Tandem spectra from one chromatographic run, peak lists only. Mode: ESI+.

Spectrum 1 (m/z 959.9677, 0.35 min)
Mz = [959.971, 922.013, 176.065, 203.049, 407.989, 789.998, 226.050, 159.035, 221.026, 352.886, 370.970, 194.021, 247.929, 420.864, 877.539, 677.983, 223.012, 353.921, 241.940, 957.966, 385.859, 881.979, 120.005, 234.982, 350.932, 368.882, 378.908, 503.071]
i = [999, 516, 360, 303, 251, 251, 246, 199, 194, 194, 194, 185, 180, 175, 175, 170, 166, 166, 161, 161, 156, 156, 151, 151, 151, 151, 151, 151]

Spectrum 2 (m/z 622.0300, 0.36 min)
Mz = [622.032, 540.006, 477.986, 331.959, 245.938, 287.951, 290.011, 243.940, 269.991, 557.977, 267.941, 455.993, 194.962, 186.962, 135.004, 371.016, 191.037, 185.952, 395.956, 289.946, 302.130, 324.106, 406.062, 290.958, 226.038, 396.990, 105.985, 234.979]
i = [999, 184, 67, 45, 42, 37, 36, 31, 30, 30, 29, 28, 27, 26, 25, 25, 24, 24, 24, 23, 23, 23, 21, 21, 20, 20, 20, 20]

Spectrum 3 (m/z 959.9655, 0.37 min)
Mz = [959.959, 922.027, 203.054, 458.976, 957.986, 266.046, 662.906, 163.056, 149.015, 212.915, 636.602, 650.994, 174.008, 543.966, 226.067, 317.997, 443.900, 566.579, 136.038, 304.969, 360.998, 175.123, 559.893, 661.913, 696.717, 284.830, 176.070, 339.936]
i = [999, 410, 217, 217, 189, 186, 161, 158, 154, 147, 144, 144, 137, 137, 133, 130, 130, 130, 126, 126, 126, 119, 119, 119, 119, 116, 112, 112]

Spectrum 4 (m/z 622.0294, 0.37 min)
Mz = [622.032, 540.010, 558.015, 267.940, 351.963, 415.973, 373.970, 203.059, 331.953, 176.066, 274.928, 309.954, 475.988, 227.921, 229.926, 245.935, 225.931, 478.000, 125.991, 244.928, 247.935, 288.924, 287.944, 289.947, 210.923, 329.957, 269.939, 226.045]
i = [999, 116, 76, 59, 54, 52, 46, 44, 44, 37, 36, 36, 33, 32, 32, 30, 29, 29, 28, 28, 28, 27, 26, 26, 25, 25, 24, 23]

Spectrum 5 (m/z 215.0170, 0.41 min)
Mz = [215.014, 132.104, 113.025, 193.001, 82.945, 127.040, 196.964, 161.919, 154.045, 154.085, 165.010, 192.002, 175.024, 131.929, 90.904]
i = [999, 352, 183, 158, 122, 122, 122, 119, 115, 108, 93, 93, 90, 86, 83]

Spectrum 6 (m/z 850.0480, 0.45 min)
Mz = [808.001, 850.054, 809.002, 431.951, 810.022, 237.942, 297.933, 518.000, 646.900, 173.993, 451.962, 169.058, 188.052, 227.928, 449.955, 632.666, 716.417, 310.970, 608.857, 678.990, 814.787, 167.940, 203.053, 204.063, 401.914, 303.943, 359.919, 500.751]
i = [999, 437, 379, 165, 143, 129, 127, 98, 98, 85, 82, 80, 78, 76, 76, 76, 76, 74, 74, 74, 74, 71, 71, 71, 71, 69, 69, 69]

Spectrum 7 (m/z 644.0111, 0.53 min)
Mz = [644.020, 226.045, 423.097, 337.996, 459.939, 180.907, 525.945, 542.024, 455.011, 230.070, 164.917, 176.996, 264.038, 429.097, 176.054, 273.963, 425.997, 461.162, 399.917, 176.071, 310.890, 525.240, 514.817, 291.934, 421.913, 424.058, 512.927, 588.220]
i = [999, 236, 179, 173, 143, 139, 136, 136, 133, 123, 120, 120, 120, 120, 116, 116, 116, 113, 110, 106, 106, 106, 100, 96, 93, 90, 86, 86]

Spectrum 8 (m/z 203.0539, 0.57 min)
Mz = [203.054, 118.943, 159.970, 160.991, 84.960, 179.009, 130.065, 85.065, 136.953, 141.957, 105.965, 97.966, 112.942, 157.075, 139.080, 163.030, 115.966, 119.946, 186.973, 108.953, 155.059, 81.036, 158.095, 156.978, 197.013, 84.941, 161.132, 181.043]
i = [999, 336, 216, 127, 119, 115, 109, 105, 103, 99, 93, 87, 83, 77, 73, 73, 71, 71, 67, 65, 65, 63, 63, 59, 59, 57, 55, 53]

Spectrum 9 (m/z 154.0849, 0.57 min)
Mz = [154.081, 136.040, 125.061, 110.064, 111.070, 93.035, 115.968, 120.957, 136.941, 119.057]
i = [999, 473, 297, 214, 200, 190, 180, 141, 107, 73]

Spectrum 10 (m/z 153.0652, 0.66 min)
Mz = [153.065, 136.041, 112.004, 116.978, 136.955, 80.052]
i = [999, 171, 73, 67, 66, 62]

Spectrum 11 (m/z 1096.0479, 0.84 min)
Mz = [943.987, 945.003, 175.048, 922.006, 788.816, 181.084, 179.106, 315.860, 258.954, 673.771, 943.459, 661.737, 171.071, 801.043, 617.837, 679.027, 139.022, 853.705, 682.025, 887.665, 1080.395, 177.105, 642.773, 871.909, 663.734, 922.814, 943.743, 130.173]
i = [999, 204, 101, 51, 47, 45, 43, 37, 33, 33, 33, 33, 32, 32, 31, 31, 30, 30, 29, 29, 29, 28, 28, 28, 26, 25, 25, 24]

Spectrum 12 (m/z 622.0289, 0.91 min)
Mz = [622.030, 539.997, 393.971, 269.938, 243.943, 229.920, 245.939, 558.020, 267.960, 413.974, 309.952, 227.927, 351.962, 232.923, 289.942, 287.945, 210.060, 225.925, 248.921, 343.096, 164.964, 477.989, 183.953, 308.932, 329.955, 415.980, 455.989, 475.993]
i = [999, 105, 67, 52, 50, 48, 44, 43, 42, 38, 38, 37, 34, 33, 31, 30, 29, 29, 27, 27, 26, 26, 25, 25, 24, 24, 24, 24]

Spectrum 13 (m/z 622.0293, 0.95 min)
Mz = [622.032, 540.006, 245.937, 393.969, 227.925, 225.932, 287.950, 477.982, 288.942, 309.935, 391.975, 291.942, 331.960, 285.955, 253.950, 271.938, 242.929, 419.046, 311.948, 337.223, 267.937, 168.950, 183.899, 336.952, 259.905, 212.913, 274.929, 289.946]
i = [999, 106, 44, 41, 41, 39, 34, 31, 28, 26, 26, 22, 22, 22, 21, 21, 21, 20, 19, 19, 19, 18, 17, 17, 17, 16, 16, 16]

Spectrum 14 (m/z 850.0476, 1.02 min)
Mz = [808.004, 675.969, 809.012, 850.036, 228.910, 227.132, 564.954, 167.033, 166.930, 243.972, 354.988, 594.050, 695.973, 133.002, 243.938, 525.923, 581.885, 332.950, 584.888, 639.999, 471.959, 809.963, 317.939, 745.751, 149.947, 152.986, 555.058, 829.723]
i = [999, 162, 156, 145, 124, 75, 72, 70, 67, 63, 61, 59, 56, 55, 55, 55, 55, 53, 53, 52, 50, 50, 49, 49, 46, 46, 46, 43]

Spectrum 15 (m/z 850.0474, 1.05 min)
Mz = [808.000, 850.046, 808.985, 247.940, 541.123, 339.945, 693.979, 266.962, 563.974, 165.058, 227.934, 286.031, 412.977, 594.574, 675.966, 372.969, 790.752, 360.939, 594.407, 231.921, 807.908, 200.915, 807.783, 218.948, 197.953, 269.931, 649.190, 562.799]
i = [999, 215, 113, 95, 82, 79, 75, 72, 70, 69, 65, 64, 62, 61, 61, 59, 59, 57, 57, 56, 56, 54, 54, 52, 51, 51, 51, 49]

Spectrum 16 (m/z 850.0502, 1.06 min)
Mz = [808.001, 563.952, 809.014, 850.056, 807.871, 319.930, 267.993, 365.087, 708.950, 83.023, 501.173, 264.932, 621.901, 639.288, 227.100, 204.046, 451.942, 463.831, 208.053, 411.944, 428.963, 628.964, 677.983, 474.943, 247.943, 375.993, 339.943, 393.909]
i = [999, 168, 139, 121, 108, 98, 94, 94, 92, 84, 84, 76, 74, 74, 72, 65, 63, 63, 61, 61, 61, 61, 61, 57, 55, 55, 53, 53]

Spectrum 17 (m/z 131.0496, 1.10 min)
Mz = [103.055, 86.098, 131.052, 84.958]
i = [999, 272, 226, 118]

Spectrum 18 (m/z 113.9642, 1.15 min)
Mz = [113.965, 90.947, 95.050]
i = [999, 407, 149]

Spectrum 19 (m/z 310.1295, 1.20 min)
Mz = [310.132, 166.088, 264.126, 149.059, 235.210, 115.052, 178.087, 274.105, 133.024, 176.971, 292.119, 120.079, 272.930, 136.076, 205.001, 132.083, 193.039, 193.103, 204.176, 268.142, 103.053, 130.980, 137.099, 180.091, 293.115, 271.252, 256.878, 103.036]
i = [999, 243, 218, 214, 214, 182, 174, 170, 166, 158, 154, 150, 150, 146, 138, 133, 133, 133, 133, 129, 125, 121, 121, 121, 121, 113, 105, 97]

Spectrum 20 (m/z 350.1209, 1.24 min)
Mz = [158.975, 248.042, 225.021, 258.060, 233.007, 240.920, 149.961, 149.986, 275.158, 191.087, 230.077, 214.995, 313.324, 294.886, 140.070, 341.013, 348.185, 279.047, 307.185, 148.997, 197.099, 207.014, 264.907, 196.028, 303.118, 306.775, 201.004, 120.076]
i = [999, 726, 589, 575, 547, 534, 520, 520, 520, 493, 493, 465, 465, 452, 424, 424, 424, 369, 369, 356, 356, 342, 342, 315, 301, 301, 274, 260]

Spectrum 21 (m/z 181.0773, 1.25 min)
Mz = [159.971, 141.960, 181.074, 97.968, 139.965, 157.977, 112.955, 113.965, 140.979, 116.939, 106.940, 146.034, 88.934, 111.969, 177.979, 96.966, 139.008, 131.978, 82.028, 129.981, 123.082, 144.037, 137.079]
i = [999, 845, 812, 293, 260, 260, 201, 198, 146, 132, 124, 124, 121, 117, 113, 110, 110, 99, 95, 95, 73, 55, 40]

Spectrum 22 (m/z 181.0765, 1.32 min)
Mz = [141.960, 159.970, 181.077, 113.965, 97.966, 138.065, 165.053, 158.973, 121.066, 140.000, 129.050, 139.951, 141.996, 164.094, 163.033, 97.028, 177.978, 115.979, 122.057, 139.074, 131.976, 91.050, 151.942, 111.964, 130.968, 157.973, 134.926]
i = [999, 667, 556, 207, 176, 170, 151, 120, 112, 108, 102, 91, 87, 87, 79, 73, 73, 68, 68, 66, 62, 60, 58, 56, 54, 48, 33]

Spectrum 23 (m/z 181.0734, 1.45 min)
Mz = [181.073, 124.051, 141.958, 159.969, 123.044, 177.982, 125.055, 113.963, 150.070, 83.047, 165.034, 112.955, 90.946, 131.975, 111.967, 162.130, 119.087, 130.968]
i = [999, 296, 189, 153, 69, 57, 54, 53, 39, 32, 29, 24, 23, 23, 23, 23, 22, 21]

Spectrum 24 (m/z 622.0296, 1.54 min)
Mz = [622.028, 540.006, 415.966, 229.930, 393.972, 477.991, 395.973, 269.942, 227.930, 212.919, 268.927, 309.936, 373.960, 284.969, 455.980, 479.001, 541.506, 272.933, 311.951, 412.005, 526.551, 396.988, 349.770, 494.003, 289.946, 147.950, 189.017, 329.962]
i = [999, 105, 59, 53, 53, 48, 42, 36, 35, 32, 31, 31, 30, 28, 27, 27, 27, 25, 25, 24, 24, 23, 23, 23, 22, 22, 22, 22]

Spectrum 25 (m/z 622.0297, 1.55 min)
Mz = [622.029, 540.005, 475.996, 274.932, 291.941, 477.995, 289.940, 415.973, 393.969, 243.946, 245.932, 290.929, 558.005, 351.970, 529.946, 228.912, 363.906, 483.230, 474.518, 470.663, 269.935, 290.014, 455.992, 144.004, 362.057, 538.131, 133.049, 227.923]
i = [999, 125, 86, 58, 57, 56, 53, 48, 36, 35, 34, 34, 34, 33, 31, 30, 29, 29, 28, 27, 25, 24, 24, 22, 22, 22, 21, 21]

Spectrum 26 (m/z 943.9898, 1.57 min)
Mz = [943.992, 175.041, 286.881, 209.085, 910.845, 406.040, 597.074, 698.659, 210.057, 357.985, 309.086, 457.006, 453.037, 565.456, 683.716, 246.920, 752.831, 657.917, 197.081, 214.081, 702.825, 474.826, 487.071, 540.880, 818.418, 773.582, 733.115, 377.030]
i = [999, 157, 110, 108, 103, 90, 90, 88, 84, 82, 80, 77, 75, 75, 75, 73, 71, 69, 67, 67, 67, 65, 65, 65, 65, 62, 60, 58]

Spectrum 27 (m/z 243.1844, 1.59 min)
Mz = [243.185, 102.091, 123.117, 85.027, 188.074, 117.061, 113.964, 233.051, 103.092, 146.960, 115.062, 81.071, 141.959, 163.939, 84.080, 102.065, 128.102, 185.169, 217.034, 185.992, 192.011, 219.999, 224.959, 225.975, 95.089, 146.061, 123.071, 187.082]
i = [999, 506, 142, 68, 57, 49, 48, 47, 45, 45, 43, 42, 42, 42, 40, 39, 39, 39, 39, 38, 37, 37, 37, 36, 34, 34, 32, 32]

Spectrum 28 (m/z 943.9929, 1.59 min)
Mz = [943.993, 764.120, 840.011, 741.261, 175.039, 197.130, 302.965, 638.807, 672.051, 826.750, 385.011, 347.045, 386.053, 733.027, 411.087, 634.048, 755.047, 210.055, 370.001, 496.017, 696.807, 194.091, 248.144, 467.104, 482.981, 688.710, 887.861, 193.092]
i = [999, 135, 129, 123, 114, 114, 114, 114, 111, 105, 101, 95, 95, 95, 92, 92, 92, 89, 89, 86, 86, 83, 83, 83, 83, 80, 80, 77]

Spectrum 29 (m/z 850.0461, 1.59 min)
Mz = [808.010, 809.001, 675.972, 850.039, 655.967, 228.909, 266.935, 434.031, 232.923, 677.563, 249.905, 807.861, 227.931, 229.916, 321.877, 569.952, 808.096, 254.846, 318.848, 170.025, 347.990, 475.019, 514.226, 427.001, 583.178, 812.088, 236.956, 551.831]
i = [999, 212, 172, 147, 142, 126, 101, 101, 96, 94, 86, 82, 78, 77, 75, 73, 71, 69, 69, 67, 67, 67, 67, 65, 65, 65, 61, 61]

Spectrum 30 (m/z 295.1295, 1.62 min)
Mz = [120.082, 166.085, 295.133, 232.098, 278.105, 97.102, 110.053, 160.946, 233.976, 103.055, 193.136, 204.078, 228.934, 81.070, 169.085, 91.055, 147.117, 151.149, 84.047, 248.873, 151.075, 194.035, 234.041, 184.076, 211.060, 263.228, 102.097, 251.055]
i = [999, 886, 653, 230, 164, 138, 102, 96, 96, 91, 87, 83, 81, 79, 79, 77, 77, 77, 72, 72, 70, 70, 70, 64, 64, 64, 62, 60]

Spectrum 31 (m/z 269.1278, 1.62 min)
Mz = [210.055, 269.130, 182.059, 244.025, 245.029, 163.977, 223.009, 132.955, 164.983, 132.978, 97.966, 199.990, 209.073, 226.984, 225.968, 141.024, 160.815, 171.038, 227.025, 130.981, 199.169, 113.965, 121.972, 139.116, 183.071, 264.113, 135.080, 184.956]
i = [999, 651, 369, 252, 165, 147, 147, 135, 132, 120, 117, 117, 111, 111, 108, 105, 105, 102, 102, 99, 99, 90, 81, 81, 81, 78, 75, 75]

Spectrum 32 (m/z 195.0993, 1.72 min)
Mz = [195.098, 136.057, 138.064, 139.076, 155.016, 172.979, 93.074, 135.037, 136.985, 164.107, 151.045, 124.113, 136.004, 154.078, 168.016, 186.970, 81.070, 103.077, 168.094, 190.994, 170.967, 177.058]
i = [999, 142, 133, 111, 102, 97, 93, 84, 81, 75, 70, 68, 66, 66, 63, 63, 61, 59, 59, 56, 54, 54]

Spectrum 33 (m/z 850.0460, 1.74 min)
Mz = [808.001, 543.963, 850.042, 809.005, 542.746, 555.926, 452.953, 244.920, 675.994, 780.987, 140.071, 115.035, 359.944, 416.932, 796.741, 232.104, 297.155, 614.444, 259.079, 299.936, 466.929, 499.142, 723.117, 205.899, 210.923, 470.968, 642.422, 241.946]
i = [999, 108, 103, 87, 75, 69, 65, 64, 64, 61, 58, 56, 56, 56, 53, 52, 52, 52, 50, 50, 50, 50, 50, 49, 49, 47, 47, 46]

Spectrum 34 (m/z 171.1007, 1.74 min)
Mz = [171.100, 149.941, 127.075, 125.104, 131.934, 126.083, 148.016, 108.916, 131.083, 125.988, 125.042, 165.058, 122.018, 124.964, 128.946]
i = [999, 105, 76, 71, 61, 52, 44, 43, 40, 38, 37, 36, 31, 30, 23]

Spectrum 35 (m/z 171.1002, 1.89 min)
Mz = [171.102, 148.960, 148.982, 128.990, 153.127, 154.095, 122.028, 128.048, 151.014, 131.929, 97.047, 165.026, 146.038]
i = [999, 186, 129, 118, 113, 105, 94, 87, 76, 73, 68, 60, 34]

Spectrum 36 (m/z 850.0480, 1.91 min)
Mz = [808.003, 232.987, 850.050, 809.021, 299.927, 675.980, 388.948, 212.916, 267.915, 357.919, 741.028, 170.100, 225.933, 153.028, 799.531, 424.004, 552.923, 694.989, 342.954, 414.016, 362.934, 175.988, 233.982, 315.941, 443.953, 755.921, 436.068, 445.973]
i = [999, 309, 219, 193, 109, 99, 74, 64, 61, 61, 61, 60, 58, 57, 57, 55, 55, 55, 54, 54, 52, 51, 51, 51, 50, 50, 48, 48]

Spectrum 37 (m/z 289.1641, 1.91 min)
Mz = [289.167, 132.080, 185.118, 246.944, 246.984, 158.106, 170.965, 196.995, 217.072, 255.124, 273.061, 282.886, 181.015, 183.023, 119.018, 125.001, 132.104, 146.016, 212.056, 145.052, 248.971, 286.318, 242.012]
i = [999, 208, 190, 133, 122, 119, 119, 119, 119, 119, 115, 115, 108, 108, 101, 101, 97, 97, 93, 90, 90, 75, 72]

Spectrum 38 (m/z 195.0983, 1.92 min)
Mz = [135.114, 80.992, 131.084, 81.868, 134.010, 85.101, 125.095, 113.963, 118.100, 168.112, 134.995, 109.029, 152.059, 149.095, 158.973, 172.028]
i = [999, 952, 907, 883, 883, 837, 767, 743, 674, 674, 650, 604, 604, 581, 465, 256]

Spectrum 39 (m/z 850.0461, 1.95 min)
Mz = [808.000, 808.994, 232.986, 266.976, 299.929, 227.924, 245.936, 174.994, 671.047, 677.002, 191.917, 250.910, 175.992, 556.244, 638.942, 721.544, 167.086, 233.994, 331.123, 617.971, 777.834, 543.026, 563.962, 680.935, 221.955, 366.975, 431.935, 155.983]
i = [999, 321, 311, 106, 106, 100, 97, 95, 89, 89, 85, 85, 83, 81, 81, 81, 79, 77, 77, 77, 77, 75, 75, 75, 71, 71, 71, 69]

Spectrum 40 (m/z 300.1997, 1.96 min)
Mz = [300.200, 193.140, 143.095, 123.116, 243.153, 250.158, 159.067, 216.122, 145.049, 85.069, 184.137, 278.024, 286.887, 149.057, 156.102, 162.081, 136.933, 198.959, 116.075, 227.123, 176.089, 184.101, 280.233, 238.059, 243.122, 266.258, 163.108, 196.912]
i = [999, 667, 657, 183, 152, 146, 132, 122, 109, 105, 87, 76, 76, 74, 74, 74, 72, 72, 70, 70, 68, 68, 68, 66, 66, 66, 62, 60]

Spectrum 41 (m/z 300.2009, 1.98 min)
Mz = [300.199, 193.140, 216.128, 143.101, 250.150, 85.065, 227.146, 123.120, 112.034, 169.096, 230.134, 147.095, 221.074, 128.073, 156.105, 157.009, 206.015, 298.159, 145.050, 159.061, 298.060, 85.103, 238.171, 248.251, 99.045, 202.099, 110.107, 145.015]
i = [999, 718, 142, 140, 128, 117, 107, 88, 72, 64, 64, 62, 62, 61, 61, 61, 61, 61, 59, 59, 59, 57, 57, 57, 56, 56, 54, 54]

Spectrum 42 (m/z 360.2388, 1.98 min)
Mz = [360.241, 146.118, 159.071, 172.137, 273.971, 102.098, 147.121, 123.118, 316.982, 118.064, 186.053, 195.098, 139.010, 357.163, 84.083, 315.930, 173.053, 208.993, 209.128, 175.032, 262.007, 299.272, 215.027, 305.181, 320.227, 169.087]
i = [999, 903, 350, 148, 148, 130, 127, 118, 118, 114, 114, 114, 105, 102, 96, 96, 93, 93, 87, 77, 74, 74, 71, 71, 71, 68]

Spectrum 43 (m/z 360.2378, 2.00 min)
Mz = [360.237, 146.118, 299.293, 155.976, 159.067, 123.112, 137.023, 149.017, 171.116, 328.129, 213.039, 228.067, 157.017, 245.068, 332.870, 211.094, 331.020, 273.051, 95.080, 131.089, 295.119, 232.985, 232.078, 142.082, 264.072, 85.102, 268.910, 327.136]
i = [999, 602, 235, 156, 135, 132, 132, 129, 120, 114, 105, 105, 102, 102, 102, 99, 99, 96, 90, 90, 90, 87, 81, 78, 75, 72, 72, 60]

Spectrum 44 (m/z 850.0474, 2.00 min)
Mz = [808.004, 807.914, 246.921, 319.931, 339.012, 744.689, 258.017, 252.904, 552.125, 548.926, 841.637, 409.011, 808.999, 339.942, 380.909, 318.915, 336.849, 187.901, 744.774, 675.992, 374.029, 195.082, 274.935, 635.968, 289.943, 639.891, 627.310, 257.938]
i = [999, 210, 166, 166, 156, 153, 145, 131, 131, 128, 120, 117, 115, 112, 112, 109, 109, 106, 104, 101, 96, 93, 93, 93, 90, 87, 85, 82]

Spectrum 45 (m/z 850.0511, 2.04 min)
Mz = [808.006, 808.990, 676.003, 175.992, 846.397, 256.978, 451.983, 385.856, 535.939, 321.827, 553.975, 494.895, 346.975, 569.357, 344.838, 662.908, 504.943, 428.828, 223.989, 246.925, 693.529, 234.966, 319.001, 658.916, 339.942, 340.937, 401.955, 543.956]
i = [999, 224, 207, 173, 148, 142, 139, 133, 131, 128, 128, 116, 114, 114, 111, 111, 108, 105, 102, 102, 102, 99, 99, 99, 97, 97, 97, 97]

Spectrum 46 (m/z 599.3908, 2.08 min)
Mz = [599.387, 102.091, 216.120, 298.204, 202.104, 279.110, 159.064, 386.265, 489.063, 96.991, 161.059, 557.325, 302.195, 387.075, 243.059, 300.902, 337.006, 398.235, 128.107, 468.311, 382.158, 559.011, 596.306, 184.051, 483.125, 409.230, 414.905, 452.009]
i = [999, 624, 234, 198, 181, 118, 116, 114, 103, 96, 94, 91, 85, 82, 80, 78, 76, 74, 71, 71, 69, 69, 69, 67, 67, 65, 65, 65]

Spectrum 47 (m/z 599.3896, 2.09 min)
Mz = [599.395, 202.107, 102.091, 216.124, 217.131, 493.919, 501.954, 477.007, 385.003, 166.158, 248.985, 481.005, 218.127, 321.158, 454.068, 302.189, 323.056, 377.256, 439.885, 299.208, 407.036, 174.972, 185.071, 387.057, 227.105, 396.999, 385.277, 596.424]
i = [999, 369, 326, 240, 223, 180, 180, 171, 159, 150, 146, 146, 141, 141, 141, 137, 137, 137, 137, 133, 124, 120, 120, 111, 107, 107, 103, 94]

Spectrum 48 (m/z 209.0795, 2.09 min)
Mz = [85.027, 156.011, 84.961, 139.086, 185.063, 193.125, 142.997, 98.062, 165.037, 181.141, 209.083, 199.051, 143.997, 125.986, 163.116, 134.098, 162.002, 183.146]
i = [999, 937, 853, 833, 791, 728, 708, 666, 645, 645, 645, 624, 562, 541, 520, 500, 458, 395]

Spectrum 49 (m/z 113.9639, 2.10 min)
Mz = [113.964, 100.943, 94.019, 110.013, 90.954]
i = [999, 147, 114, 95, 78]

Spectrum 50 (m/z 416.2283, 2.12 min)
Mz = [416.230, 202.108, 216.121, 217.121, 323.071, 318.056, 174.079, 406.184, 123.118, 336.040, 268.893, 184.837, 178.992, 89.058, 374.982, 277.009, 281.006, 145.044, 324.904, 396.998, 397.185, 316.009, 359.079, 313.207, 329.099, 149.022, 295.169, 244.092]
i = [999, 300, 265, 182, 182, 145, 110, 110, 102, 100, 97, 95, 92, 90, 90, 87, 87, 80, 80, 80, 80, 77, 77, 75, 75, 70, 70, 67]

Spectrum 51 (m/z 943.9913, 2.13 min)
Mz = [943.988, 624.224, 882.965, 311.114, 393.005, 698.311, 757.859, 621.866, 450.011, 787.858, 210.114, 922.017, 311.167, 719.077, 732.953, 804.792, 250.998, 292.103, 644.003, 941.491, 813.937, 750.982, 561.118, 735.234, 473.862, 638.238, 330.971, 431.899]
i = [999, 106, 95, 91, 91, 91, 87, 85, 83, 81, 73, 73, 70, 68, 66, 64, 62, 62, 62, 62, 60, 58, 56, 56, 54, 54, 52, 52]

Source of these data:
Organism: Homo sapiens
Mass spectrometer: maXis 4G
Study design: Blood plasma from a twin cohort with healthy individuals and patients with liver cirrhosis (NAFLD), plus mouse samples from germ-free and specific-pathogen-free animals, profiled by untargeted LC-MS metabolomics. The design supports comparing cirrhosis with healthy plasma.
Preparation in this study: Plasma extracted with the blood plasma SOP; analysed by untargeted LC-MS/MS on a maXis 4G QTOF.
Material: blood plasma
Clinical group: healthy
Project: Nobel twin study blood plasma
